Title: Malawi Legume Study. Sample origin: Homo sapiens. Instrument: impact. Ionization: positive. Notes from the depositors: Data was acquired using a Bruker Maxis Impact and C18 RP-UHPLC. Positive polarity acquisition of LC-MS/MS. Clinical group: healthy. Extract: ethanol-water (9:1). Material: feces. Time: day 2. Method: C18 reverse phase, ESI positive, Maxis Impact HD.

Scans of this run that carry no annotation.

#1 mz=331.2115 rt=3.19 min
mz,intensity
107.0881,4
120.0832,3
141.1249,4
149.0594,47
160.0170,4
161.0489,4
162.0484,6
171.1088,5
172.0097,3
181.0315,3
195.0138,4
197.9796,4
201.1019,4
219.0360,3
220.9920,4
250.9354,6
258.0899,3
306.9027,4
307.1382,4
324.9864,4
329.1904,16
331.2082,100

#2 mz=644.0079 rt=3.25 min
mz,intensity
109.0285,9
181.0950,7
190.0530,7
247.0495,7
264.0162,10
270.0663,7
284.1011,9
318.9608,9
395.1156,9
399.0532,9
404.7144,9
444.8949,7
471.5011,7
503.0413,7
512.9753,7
530.1174,9
545.5879,9
551.4753,8
622.0296,10
622.8431,9
642.1573,12
644.0057,100

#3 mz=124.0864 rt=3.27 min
mz,intensity
83.0578,12
84.0461,7
124.0865,100

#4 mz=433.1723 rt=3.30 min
mz,intensity
110.0738,9
138.0545,9
140.9841,8
147.0452,14
151.0955,10
187.1467,9
193.0626,11
227.9457,8
249.1158,9
273.9525,10
286.1672,11
313.1013,11
328.0983,10
330.8569,9
348.0404,10
362.8749,14
382.4433,14
403.0284,11
408.9573,9
409.0171,10
417.0993,12
433.1715,100

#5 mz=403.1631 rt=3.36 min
mz,intensity
123.0073,8
123.0684,7
139.9157,11
140.0897,11
149.0550,7
160.9910,7
178.0131,8
180.9349,7
185.9491,6
191.9575,6
198.1118,8
213.1263,7
225.0793,10
227.1141,8
255.1302,6
275.0424,10
300.9167,6
333.9015,6
382.0049,11
394.9732,6
401.1934,6
403.1589,100

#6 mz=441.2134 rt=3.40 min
mz,intensity
126.9948,7
147.0426,6
149.0600,9
177.0545,100
178.0589,29
249.1026,6
265.1555,35
266.1585,8
282.2581,7
292.0547,12
292.0913,7
319.0770,6
332.9904,7
356.0562,7
372.0119,8
373.1953,7
393.1738,7
398.0319,7
404.1472,11
411.0533,9
422.2076,9
424.2337,7

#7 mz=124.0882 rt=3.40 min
mz,intensity
84.0419,7
124.0869,100

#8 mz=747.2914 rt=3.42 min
mz,intensity
130.0461,3
170.1150,3
204.1003,3
276.0596,4
377.0610,5
418.1484,7
433.1371,11
433.1722,100
434.1732,27
438.9302,3
439.1341,6
447.1674,4
465.0506,6
480.0633,4
496.3199,4
541.1949,4
584.5036,4
638.6013,3
642.5004,4
644.0322,4
681.9852,4
698.2507,3

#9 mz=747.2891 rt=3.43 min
mz,intensity
103.0661,10
149.0593,7
179.0130,6
227.9481,8
252.1290,6
253.0163,8
280.9305,6
285.1243,7
298.0787,11
337.0959,7
400.2532,7
412.1106,8
433.0608,8
433.1734,100
434.1713,35
452.9109,7
458.2341,7
466.4698,8
573.4459,11
582.0117,10
611.9529,7
744.1756,11

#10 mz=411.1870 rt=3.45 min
mz,intensity
98.9750,7
145.0269,23
147.0252,8
147.0448,46
159.1156,8
177.0551,100
197.0926,7
206.0752,6
207.0672,6
208.0542,6
209.0299,6
219.0974,8
232.1110,7
235.1423,15
236.1495,8
259.0847,6
265.1570,23
266.1657,13
327.0102,8
332.8658,7
333.1102,8
342.0038,10

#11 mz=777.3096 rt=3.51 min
mz,intensity
299.1367,5
300.0342,7
354.0714,8
401.1485,6
461.4039,7
463.1019,11
463.1353,6
463.1832,100
464.1878,34
472.1229,6
490.2108,7
509.7971,7
526.5736,6
529.0167,5
550.0286,6
578.7445,7
579.9663,8
659.2233,7
673.1842,8
680.6603,5
757.0507,5
759.1563,6

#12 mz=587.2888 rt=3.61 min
mz,intensity
81.0673,7
121.0975,6
144.0813,7
147.0467,8
167.0961,6
177.0729,8
181.0970,7
211.1230,6
274.1404,7
283.1449,10
318.9638,7
330.1555,6
343.1661,100
344.1693,31
353.2492,7
408.1945,6
458.1823,7
464.2116,9
498.2500,6
528.1982,9
584.3046,8
587.2963,54

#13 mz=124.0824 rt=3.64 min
mz,intensity
79.0517,7
84.9597,6
115.9633,6
118.0662,5
118.0904,4
124.0848,100

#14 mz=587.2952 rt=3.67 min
mz,intensity
123.0424,6
146.0590,7
149.0909,9
164.0760,6
175.0383,6
210.1187,7
225.1021,9
242.1405,6
245.0701,6
282.1391,6
301.9607,8
307.1325,8
343.0742,11
343.1659,100
344.1671,26
448.3498,6
463.4895,7
464.2188,6
480.5776,6
542.1930,7
561.1705,9
567.0408,7

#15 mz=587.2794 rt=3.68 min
mz,intensity
80.9484,5
93.0697,5
120.0815,7
177.1108,5
239.1600,6
253.9668,5
269.1329,7
343.1653,100
344.1733,27
345.1871,5
394.9843,5
428.2779,6
459.1149,5
462.9546,5
466.0093,5
473.1114,5
497.6513,6
534.2610,5
567.6957,5
584.2596,7
585.3634,8
587.2828,63

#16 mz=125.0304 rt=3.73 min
mz,intensity
84.9252,29
84.9573,100
102.9688,87
125.0280,14

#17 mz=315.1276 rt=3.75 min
mz,intensity
105.0265,6
117.0324,6
149.0597,100
150.0658,25
152.0963,5
167.0734,6
187.0023,6
198.0109,6
202.0918,5
206.9858,13
229.0914,7
232.0293,5
245.9935,7
247.0781,6
254.1019,7
272.1625,7
273.9919,6
284.1221,7
290.9676,5
295.1422,5
299.1477,7
300.1106,6

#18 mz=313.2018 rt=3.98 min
mz,intensity
95.0474,6
105.0365,10
144.0428,6
149.0202,7
149.0604,100
150.0689,8
159.0141,8
159.1237,6
176.0769,8
191.0165,6
195.0727,6
201.1298,6
205.0149,8
205.0403,7
214.8484,6
238.9422,6
244.1213,11
254.1366,6
256.1353,6
256.9662,6
297.1588,6
313.1981,59

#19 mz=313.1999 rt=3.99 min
mz,intensity
85.0243,15
109.0278,9
127.0719,7
141.0163,9
148.9833,8
149.0597,100
149.0856,12
168.0341,7
169.1283,8
195.9705,7
201.0096,9
205.0907,10
209.0983,9
229.0721,7
246.0524,9
286.0930,8
290.9141,10
295.2538,7
296.9925,10
311.0992,8
311.1941,9
313.1970,70

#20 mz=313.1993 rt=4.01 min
mz,intensity
83.0842,7
85.0252,14
85.0643,7
98.9764,7
127.1015,7
131.0859,5
149.0610,100
165.0748,4
189.1437,8
191.1051,4
195.1017,7
217.0723,8
222.9899,4
255.1582,8
260.1251,5
272.1275,4
280.0952,5
294.2520,5
295.1339,7
311.0944,6
311.1907,12
313.1991,23

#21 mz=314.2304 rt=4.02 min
mz,intensity
85.0271,8
99.0417,5
105.0335,11
124.1169,5
131.0653,5
144.1089,9
149.0601,100
150.0609,12
176.1143,7
193.9917,6
229.0937,7
237.1639,8
242.0775,5
256.0122,6
271.9757,7
290.1909,10
294.1438,9
295.0784,8
308.0974,7
312.2276,6
312.2652,7
314.2328,62

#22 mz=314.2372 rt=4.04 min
mz,intensity
85.0274,32
97.0683,6
149.0600,100
149.1418,5
150.0612,14
184.0835,5
188.0899,5
208.0114,7
215.0897,7
227.1055,5
235.1616,5
245.9752,6
253.1239,11
255.1615,7
258.0670,5
271.1814,6
273.0410,5
277.2080,5
279.2301,5
294.0343,5
312.2155,5
314.2345,64

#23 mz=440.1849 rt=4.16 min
mz,intensity
85.0254,8
117.0345,11
123.0400,9
145.0273,13
151.0730,7
174.0603,8
177.0092,8
177.0544,100
254.9906,8
267.0694,10
269.0753,8
303.9776,8
304.6678,9
308.0560,7
308.9903,9
325.7046,7
344.6638,9
345.0678,8
346.7695,9
350.9979,8
351.0832,10
438.2623,8

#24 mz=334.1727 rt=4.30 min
mz,intensity
115.0364,14
140.0706,13
149.0405,18
149.0628,100
159.1202,13
168.0889,16
173.1426,14
180.0963,13
213.1279,15
228.1526,13
246.1520,40
247.1637,14
255.1587,51
264.1694,25
274.0639,19
307.1605,13
315.9302,18
325.1754,14
326.1683,19
330.0060,13
332.1265,15
334.1754,13

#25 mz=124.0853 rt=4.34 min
mz,intensity
83.0575,9
97.0232,5
124.0870,100

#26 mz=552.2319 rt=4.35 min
mz,intensity
147.0456,9
159.0391,9
168.1135,10
233.1569,8
265.1184,15
273.2189,8
295.6896,8
308.8980,8
357.2769,11
388.9146,9
395.2285,21
413.2333,19
414.2542,13
474.5498,10
493.1960,21
494.2119,13
511.2085,31
512.2042,15
529.1358,9
529.2123,100
530.2167,29
534.2346,9

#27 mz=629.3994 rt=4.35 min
mz,intensity
117.0714,12
141.0182,13
148.0470,13
213.1648,13
271.2037,13
288.1513,12
344.0576,12
363.3127,15
381.3190,100
382.3214,15
399.2869,12
399.3305,38
402.3496,12
417.3351,21
418.3421,14
453.3259,11
493.8715,11
557.3403,19
575.3615,11
585.0146,14
593.3549,16
594.3239,12

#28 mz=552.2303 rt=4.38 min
mz,intensity
99.9858,11
159.9998,8
272.9951,12
331.1600,9
380.1991,9
395.0553,9
395.2273,27
406.2292,8
413.2354,38
415.2287,7
417.2307,9
431.2510,18
493.1250,13
493.1943,21
494.2022,9
511.2078,45
512.2081,9
529.2181,100
530.2213,11
531.2090,17
535.2190,12
550.2869,8

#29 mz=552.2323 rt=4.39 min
mz,intensity
213.1629,10
217.0696,9
252.0851,12
269.1079,11
301.9022,10
339.2714,13
395.1894,10
396.2296,10
413.2354,40
414.2484,13
431.2187,10
431.2574,24
449.2669,10
493.1924,20
497.3412,16
511.2122,43
513.2118,12
529.2158,100
530.2177,29
531.2221,26
547.2078,10
550.3892,18

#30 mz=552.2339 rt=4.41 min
mz,intensity
135.0977,4
195.1077,4
293.1097,4
297.1386,4
374.2111,4
395.2225,9
413.2427,20
414.2390,9
431.2473,16
432.2466,5
493.1970,16
494.2049,12
511.2066,26
512.2126,5
513.2198,4
529.2144,100
530.2173,36
531.2077,7
532.3660,7
546.7665,5
550.1628,6
550.3916,7

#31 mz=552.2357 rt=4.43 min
mz,intensity
201.1665,14
251.0628,14
313.1449,14
337.0965,12
373.2838,17
395.2261,25
411.0784,11
413.2373,57
414.2531,16
419.4203,14
431.2472,22
432.2512,13
449.2528,11
457.3295,13
465.2509,28
494.2050,16
497.3366,15
511.2065,47
512.2048,34
529.2172,100
530.2301,35
531.2286,22

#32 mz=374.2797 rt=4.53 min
mz,intensity
133.1016,3
145.1010,5
147.1159,4
157.1017,4
159.1190,6
161.1317,3
185.1330,4
199.1491,6
213.1651,5
227.1802,3
239.1811,9
245.1553,8
247.1702,3
254.2044,6
255.2096,3
273.1877,4
319.2460,3
337.2541,7
355.2655,100
356.2679,30
357.2736,4
374.2801,11

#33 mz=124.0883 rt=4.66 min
mz,intensity
83.0536,4
84.0430,6
88.0228,7
100.9531,4
124.0888,100

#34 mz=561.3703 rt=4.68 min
mz,intensity
132.9268,9
133.1042,14
135.1219,9
140.0647,11
147.0637,8
147.1183,10
161.1340,9
164.9247,9
172.9478,8
261.0511,10
300.1509,8
336.8572,8
337.1093,10
352.1221,8
367.3271,11
386.0621,10
477.3463,9
502.2042,10
503.1045,11
505.3157,11
547.7102,9
561.3638,100

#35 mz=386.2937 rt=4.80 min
mz,intensity
83.0846,7
85.0257,9
130.0890,6
145.0892,7
162.9184,10
172.9431,8
183.1757,9
191.1854,10
243.1953,6
291.9561,7
301.9248,7
335.1684,7
343.7050,7
344.9243,11
348.3123,13
348.6884,9
357.6575,9
363.1516,8
366.1506,7
368.3453,13
384.1893,9
386.2972,100

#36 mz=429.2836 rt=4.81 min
mz,intensity
81.0686,8
128.8802,9
136.0723,8
141.0768,9
157.9020,9
177.0012,11
231.1416,11
232.2243,9
254.2108,9
258.8974,10
287.1313,10
310.8847,11
335.6846,10
336.9825,10
368.0289,12
368.7061,10
369.2062,9
372.8898,10
388.2391,9
393.2685,10
414.3082,13
429.2864,100

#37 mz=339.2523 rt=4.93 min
mz,intensity
91.0563,2
143.0019,2
153.0572,4
160.9545,3
175.0325,3
180.9556,3
187.1142,3
249.0279,3
258.0822,4
260.9641,3
261.0380,3
263.0858,2
269.1500,2
285.0763,2
293.0197,3
325.1721,4
328.9249,2
332.0812,2
335.9195,3
337.1065,100
337.2322,9
339.2543,63

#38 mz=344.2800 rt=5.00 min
mz,intensity
85.0273,42
105.0326,15
107.0527,8
114.1269,13
125.1001,9
143.0886,8
163.0790,40
164.0740,11
196.9830,11
265.9783,16
285.2024,14
301.1378,9
305.1324,11
314.9979,8
319.0378,10
320.9924,10
324.8333,8
325.2288,13
325.2547,17
330.8711,11
342.2737,9
344.2841,100

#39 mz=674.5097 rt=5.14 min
mz,intensity
115.0839,75
117.0935,71
120.0860,31
133.0261,49
136.9323,31
141.0990,40
175.1350,96
338.0993,31
349.2708,48
359.2196,31
365.1360,56
407.3144,57
498.5944,40
519.0018,33
527.9830,39
554.5781,52
558.0099,47
572.5601,61
591.0228,31
658.5214,32
670.0162,33
674.5113,100

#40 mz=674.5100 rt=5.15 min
mz,intensity
100.1117,12
117.0898,30
147.0396,12
154.9302,12
158.9106,11
233.1748,17
268.9709,14
271.1449,11
359.2249,10
365.1395,13
470.3281,10
498.1542,11
539.2817,11
542.3925,10
543.0188,12
597.0944,12
635.0487,13
657.4761,28
657.5762,11
658.4833,19
666.8488,11
674.5150,100

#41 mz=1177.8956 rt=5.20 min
mz,intensity
195.1401,2
275.2030,2
339.2710,3
357.2821,100
358.2854,24
359.2891,3
375.2928,9
376.2966,2
785.5992,25
786.6024,13
787.6061,4

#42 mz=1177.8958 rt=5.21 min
mz,intensity
189.1649,2
195.1411,2
201.1662,2
339.2717,4
357.2825,100
358.2856,27
359.2873,4
375.2924,11
376.2990,3
749.5725,2
767.5861,3
785.5991,45
786.6039,23
787.6013,5

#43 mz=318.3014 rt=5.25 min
mz,intensity
88.0787,8
130.9356,6
135.0090,6
135.0591,7
149.0646,10
150.0640,14
155.0986,6
163.1562,9
164.0777,7
173.1338,6
207.0527,6
213.1180,6
238.2629,7
252.2654,11
255.9880,8
269.1409,12
276.9898,6
281.2563,13
282.2578,6
282.2881,10
300.2989,11
318.3060,100

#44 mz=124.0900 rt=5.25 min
mz,intensity
83.0621,8
84.0447,5
84.9603,5
124.0876,100

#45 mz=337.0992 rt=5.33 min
mz,intensity
105.0081,85
149.0895,49
162.0809,41
208.0077,72
214.9220,49
214.9611,62
236.9265,90
249.1150,46
250.9389,41
253.0971,64
265.1438,74
283.0501,67
283.1819,64
295.3033,54
314.1755,90
319.2577,44
327.1001,100
327.1823,87
328.7159,79
335.1787,49

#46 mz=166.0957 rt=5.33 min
mz,intensity
84.9586,23
102.9709,6
107.0609,18
124.0876,100
125.0721,12
125.0914,6
125.9878,7
137.0956,7
143.9986,15
144.0518,9
148.0898,6
150.0890,5
162.0119,11
166.0964,49

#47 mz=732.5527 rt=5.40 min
mz,intensity
99.0783,21
117.0904,46
164.0171,24
167.9851,21
169.1270,22
175.1352,59
183.0493,19
184.0763,16
185.0792,21
229.1267,19
283.0269,19
291.2285,20
337.1166,18
350.2714,28
358.9036,20
360.6762,19
477.1784,19
477.8552,17
521.8043,19
688.5302,17
715.5367,27
732.5561,100

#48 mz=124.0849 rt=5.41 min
mz,intensity
83.0586,4
107.0878,3
124.0878,100

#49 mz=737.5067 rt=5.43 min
mz,intensity
159.1205,1
177.1115,1
233.1738,1
304.8987,1
386.0641,1
427.8256,1
487.3178,1
553.3045,1
612.2961,1
621.4218,1
646.0552,1
647.8130,1
666.5164,1
667.1982,1
675.1791,1
678.5869,1
717.2922,1
721.4940,1
733.5065,1
733.5627,1
734.5681,1
737.5093,100

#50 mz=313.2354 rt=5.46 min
mz,intensity
77.0379,5
125.0970,6
134.9833,6
148.0886,11
148.8841,11
149.0607,100
154.0691,6
183.1369,7
184.8908,6
192.8662,8
195.0995,5
209.1165,13
215.0235,8
221.1543,9
251.0657,10
274.0100,8
278.2248,9
281.0952,5
281.1300,6
288.0219,9
292.9501,6
313.2364,75

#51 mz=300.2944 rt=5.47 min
mz,intensity
81.0690,4
97.1023,5
130.8944,4
135.0080,6
143.0774,4
147.1201,4
155.1132,5
177.1068,6
179.0135,4
195.0223,4
205.0108,4
226.1776,6
228.0236,6
242.1348,4
252.2747,5
256.2635,4
265.2660,5
280.2665,6
282.2151,5
282.2816,100
283.2850,17
292.0613,6

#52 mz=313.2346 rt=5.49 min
mz,intensity
98.9869,7
105.0345,11
106.0374,8
149.0610,97
150.0649,7
156.0744,9
162.0958,8
168.0324,9
195.9399,13
200.1167,8
203.1038,7
224.9969,7
229.1550,8
232.9218,9
252.1490,9
256.1201,7
268.1781,8
271.1763,7
272.1584,8
295.1705,7
303.1887,9
313.2360,100

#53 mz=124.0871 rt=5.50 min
mz,intensity
123.0920,15
124.0396,3
124.0870,100

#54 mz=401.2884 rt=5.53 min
mz,intensity
94.0762,8
123.1173,6
140.9953,7
165.0424,8
177.0195,6
187.0175,10
203.1767,7
225.0448,7
267.2012,6
272.0896,7
272.9821,7
287.0263,6
287.2199,8
305.8889,7
315.9416,6
316.6893,8
345.1749,6
378.4081,7
390.8958,8
399.0583,7
399.3288,7
401.2876,100

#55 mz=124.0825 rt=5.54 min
mz,intensity
83.0607,100
97.9943,70

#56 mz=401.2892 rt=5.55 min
mz,intensity
85.0262,4
97.0294,4
133.0609,5
144.9529,4
159.0070,4
172.0326,5
177.0189,4
182.9247,4
201.1624,4
209.0006,5
221.1360,6
239.2207,6
264.0493,5
278.9557,4
286.1816,6
309.1031,4
319.2672,4
375.2557,4
399.0645,5
399.2353,5
399.3213,16
401.2901,100

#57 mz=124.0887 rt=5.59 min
mz,intensity
83.0593,4
83.9751,2
84.0462,2
84.9595,2
99.9495,2
124.0873,100

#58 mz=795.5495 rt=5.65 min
mz,intensity
149.0229,4
232.1378,4
287.8687,4
446.1496,4
465.0027,4
514.5728,5
539.5357,4
595.1053,4
618.9587,5
646.2867,5
691.9827,4
694.0279,4
728.0312,4
729.0011,6
729.3012,4
734.0310,4
734.9978,4
748.1599,5
774.0382,4
775.0818,5
791.5959,5
795.5541,100

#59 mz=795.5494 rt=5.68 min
mz,intensity
117.0918,1
142.9380,1
154.0228,1
156.0494,1
230.8953,1
262.9579,1
346.9207,2
355.1027,1
496.4095,2
519.9052,1
590.0703,1
732.5353,1
756.9048,1
764.0839,1
771.0049,1
774.1450,1
774.6051,1
791.4933,1
791.5994,3
792.5831,1
793.5307,2
795.5516,100

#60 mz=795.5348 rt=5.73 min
mz,intensity
100.1148,73
146.9823,86
207.0471,76
234.1794,76
267.1285,68
309.9031,54
352.8661,59
378.2877,68
393.0263,86
444.1184,62
494.1437,51
517.1326,100
518.1889,51
576.9713,70
612.3599,70
613.2221,51
735.4051,54
741.0229,62
749.0624,65
776.2773,59
792.4139,70
793.9764,65
